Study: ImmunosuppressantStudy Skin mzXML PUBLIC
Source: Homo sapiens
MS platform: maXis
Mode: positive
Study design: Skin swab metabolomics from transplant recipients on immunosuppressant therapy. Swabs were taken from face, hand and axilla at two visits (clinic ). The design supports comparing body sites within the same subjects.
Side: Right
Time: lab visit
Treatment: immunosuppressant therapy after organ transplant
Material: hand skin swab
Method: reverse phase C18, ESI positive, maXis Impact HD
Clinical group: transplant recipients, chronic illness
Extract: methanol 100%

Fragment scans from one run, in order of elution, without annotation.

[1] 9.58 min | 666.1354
|Product m/z|Abundance (%)|
|:-:|:-:|
|311.2944|100|
|309.2789|78|
|312.2985|23|
|310.2820|23|
|664.6207|22|
|663.5560|15|
|447.2929|11|
|664.5553|10|
|389.2513|6|
|117.0928|6|
|283.2619|5|
|563.3783|5|
|467.3043|5|
|621.4241|5|
|505.3324|4|
|438.2861|4|
|175.1336|4|
|313.2997|4|

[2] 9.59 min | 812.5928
|Product m/z|Abundance (%)|
|:-:|:-:|
|173.1553|100|
|117.0930|87|
|233.1747|65|
|174.1577|64|
|231.2026|63|
|809.6704|53|
|255.1607|51|
|529.3315|50|
|812.5974|44|
|371.2408|43|
|175.1326|39|
|289.2326|38|
|809.2251|38|
|193.1441|36|
|487.3339|36|
|793.5657|36|
|221.0915|35|
|465.3502|35|

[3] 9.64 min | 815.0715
|Product m/z|Abundance (%)|
|:-:|:-:|
|815.0712|100|
|173.1547|22|
|429.2809|10|
|231.1939|8|
|812.5925|6|
|369.2612|5|
|371.2387|5|
|214.1568|4|
|115.1132|4|
|487.3290|4|
|795.5400|4|
|233.1723|4|
|311.2183|4|
|174.1562|3|
|111.0833|3|
|796.5502|3|
|307.2454|3|
|485.3444|3|

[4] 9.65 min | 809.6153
|Product m/z|Abundance (%)|
|:-:|:-:|
|173.1539|100|
|117.0928|44|
|175.1347|36|
|115.1141|33|
|231.1956|25|
|233.1763|16|
|371.2387|16|
|234.1789|15|
|157.1238|14|
|445.3181|13|
|369.2663|13|
|174.1564|12|
|545.3757|12|
|387.2742|11|
|427.3042|11|
|311.2204|10|
|543.3875|10|
|191.1638|9|

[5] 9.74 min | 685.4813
|Product m/z|Abundance (%)|
|:-:|:-:|
|683.5413|100|
|117.0928|95|
|87.0447|74|
|389.2534|72|
|505.3354|72|
|563.3729|68|
|429.2762|60|
|679.4595|55|
|447.2918|48|
|233.1742|47|
|516.3405|46|
|439.2869|45|
|390.2516|44|
|351.2235|43|
|431.2719|43|
|115.0749|42|
|680.4609|41|
|506.3485|41|

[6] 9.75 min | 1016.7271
|Product m/z|Abundance (%)|
|:-:|:-:|
|117.0933|100|
|175.1355|85|
|679.4582|71|
|87.0455|60|
|233.1758|52|
|115.0784|52|
|319.2102|48|
|737.5112|46|
|99.0854|41|
|371.2527|39|
|157.1231|38|
|203.1298|38|
|563.3727|37|
|89.0610|36|
|795.5501|36|
|145.0872|33|
|505.3421|33|
|621.4123|32|

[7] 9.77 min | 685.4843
|Product m/z|Abundance (%)|
|:-:|:-:|
|621.4216|100|
|679.4583|78|
|175.1336|75|
|447.2933|75|
|505.3365|71|
|438.2851|67|
|563.3770|66|
|389.2470|56|
|431.2781|56|
|351.2256|54|
|525.3419|53|
|409.2617|49|
|506.3383|49|
|683.5417|49|
|313.1961|44|
|117.0922|42|
|357.1982|41|
|331.2175|40|

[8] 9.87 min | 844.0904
|Product m/z|Abundance (%)|
|:-:|:-:|
|844.0898|100|
|173.1551|15|
|115.1140|14|
|174.1561|10|
|231.1978|10|
|371.2386|8|
|232.1951|8|
|117.0916|8|
|841.6132|7|
|429.2874|6|
|841.5413|6|
|841.1245|6|
|233.1739|5|
|249.2044|5|
|487.3270|5|
|255.1561|5|
|546.3710|5|
|116.0831|5|

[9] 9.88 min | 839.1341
|Product m/z|Abundance (%)|
|:-:|:-:|
|173.1540|100|
|231.1939|30|
|115.1113|24|
|175.1332|24|
|117.0920|20|
|133.0840|18|
|233.1719|18|
|543.3804|18|
|445.3108|16|
|601.4285|14|
|177.1125|14|
|118.0958|14|
|513.0232|12|
|487.3164|12|
|289.2263|12|
|349.2589|12|
|485.3509|11|
|174.1576|11|

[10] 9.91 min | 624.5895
|Product m/z|Abundance (%)|
|:-:|:-:|
|622.0275|100|
|283.2625|42|
|297.2794|40|
|269.2492|37|
|311.2965|29|
|623.0326|23|
|558.0236|21|
|309.2806|20|
|540.0024|16|
|624.5894|16|
|284.2716|14|
|270.2509|13|
|477.9917|13|
|312.2975|13|
|437.2102|12|
|295.2618|11|
|622.7477|10|
|455.9907|10|
